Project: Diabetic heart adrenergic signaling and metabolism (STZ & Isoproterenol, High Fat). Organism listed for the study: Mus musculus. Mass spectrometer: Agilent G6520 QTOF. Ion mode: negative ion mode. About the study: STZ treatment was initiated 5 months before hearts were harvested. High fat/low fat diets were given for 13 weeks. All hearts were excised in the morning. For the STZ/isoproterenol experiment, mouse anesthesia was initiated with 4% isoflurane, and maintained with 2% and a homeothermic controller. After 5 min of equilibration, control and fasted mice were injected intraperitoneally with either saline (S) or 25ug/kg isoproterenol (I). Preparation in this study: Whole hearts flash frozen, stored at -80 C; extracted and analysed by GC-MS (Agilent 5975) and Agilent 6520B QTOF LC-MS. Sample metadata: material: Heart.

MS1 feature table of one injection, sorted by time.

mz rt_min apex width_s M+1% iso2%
120.041 7.80 7.1e2 8 - -
195.907 7.83 1.2e3 204 - -
249.040 7.85 1.4e3 42 - -
367.245 7.86 1.1e3 32 - -
636.217 7.86 9.3e2 15 - -
290.061 7.86 7.4e2 37 - -
316.883 7.86 7.1e2 10 - -
1010.005 7.86 7.0e2 222 - -
637.207 7.88 8.5e2 13 - -
329.288 7.91 8.7e2 47 - -
210.933 7.91 8.6e2 26 - -
422.232 7.91 7.7e2 33 - -
209.070 7.93 9.4e2 68 - -
138.939 7.95 7.1e2 17 - -
256.237 7.96 7.9e2 39 - -
157.125 7.98 7.6e2 23 - -
327.026 7.99 8.2e2 11 - -
465.144 8.01 1.0e3 14 - -
265.149 8.01 6.9e2 47 - -
965.990 8.04 1.0e3 9 - -
195.811 8.04 7.4e2 34 - -
600.240 8.06 7.7e2 48 - -
193.054 8.08 1.1e3 20 - -
367.244 8.09 9.9e2 32 - -
230.920 8.09 8.1e2 16 - -
171.103 8.09 7.2e2 18 - -
325.031 8.11 1.7e3 34 - -
274.055 8.11 1.1e3 77 - -
131.071 8.11 8.8e2 7 - -
210.931 8.11 8.1e2 12 - -
345.094 8.13 1.1e3 7 - -
991.952 8.13 1.1e3 218 - -
120.038 8.13 9.0e2 108 - -
129.057 8.14 1.1e3 9 - -
389.307 8.14 1.0e3 11 38 -
381.094 8.14 1.0e3 12 - -
197.806 8.14 7.9e2 6 - -
156.953 8.16 8.1e2 16 - -
519.111 8.16 7.4e2 16 - -
227.202 8.16 7.0e2 60 - -
255.029 8.18 8.1e2 20 - -
304.856 8.19 7.6e2 6 - -
265.030 8.21 8.3e2 41 - -
230.922 8.21 8.2e2 8 - -
280.151 8.24 8.2e2 11 - -
286.900 8.24 7.9e2 8 - -
278.153 8.26 1.7e3 12 - -
300.136 8.26 1.6e3 11 22 50
225.148 8.26 1.0e3 7 - -
636.212 8.28 1.3e3 58 - -
444.135 8.28 7.9e2 49 - -
258.851 8.31 1.2e3 10 - -
261.058 8.36 8.4e2 20 - -
111.002 8.36 7.9e2 91 - -
291.100 8.38 8.1e2 14 - -
638.206 8.38 7.5e2 19 - -
255.031 8.39 8.0e2 12 - -
248.897 8.41 8.5e2 15 - -
202.054 8.43 7.9e2 9 - -
272.994 8.48 7.4e2 34 - -
465.136 8.51 1.0e3 25 - -
248.974 8.54 1.4e3 63 - -
235.001 8.54 1.0e3 83 - -
249.041 8.54 1.0e3 9 - -
265.027 8.54 9.3e2 15 - -
274.052 8.56 9.6e2 13 - -
345.093 8.56 7.7e2 23 - -
202.052 8.56 7.2e2 11 - -
173.959 8.58 7.2e2 20 - -
389.310 8.62 1.1e3 38 - -
599.239 8.64 8.8e2 4 - -
272.996 8.67 9.3e2 41 - -
367.241 8.67 7.8e2 8 - -
138.941 8.69 9.7e2 11 - -
157.123 8.69 8.3e2 37 - -
984.994 8.71 7.7e2 89 - -
392.853 8.71 6.9e2 19 - -
314.816 8.72 7.6e2 7 - -
325.032 8.76 1.2e3 21 - -
255.031 8.76 8.7e2 12 - -
94.981 8.77 7.2e2 59 - -
248.972 8.79 1.5e3 126 - -
572.503 8.79 1.2e3 29 - -
573.496 8.81 1.1e3 67 - -
270.936 8.82 7.0e2 10 - -
177.037 8.84 1.0e3 10 - -
222.929 8.86 7.8e2 26 - -
235.003 8.87 8.8e2 17 - -
519.114 8.87 7.2e2 8 - -
187.099 8.87 6.9e2 13 - -
258.915 8.89 7.8e2 10 - -
242.878 8.89 7.7e2 60 - -
389.309 8.92 8.5e2 49 - -
296.846 8.94 1.2e3 35 - -
255.028 8.96 7.5e2 10 - -
407.157 8.96 6.9e2 43 - -
134.973 8.97 1.3e3 131 - -
354.860 8.97 1.0e3 18 - -
404.805 8.97 9.9e2 17 - -
572.501 8.99 1.2e3 38 - -
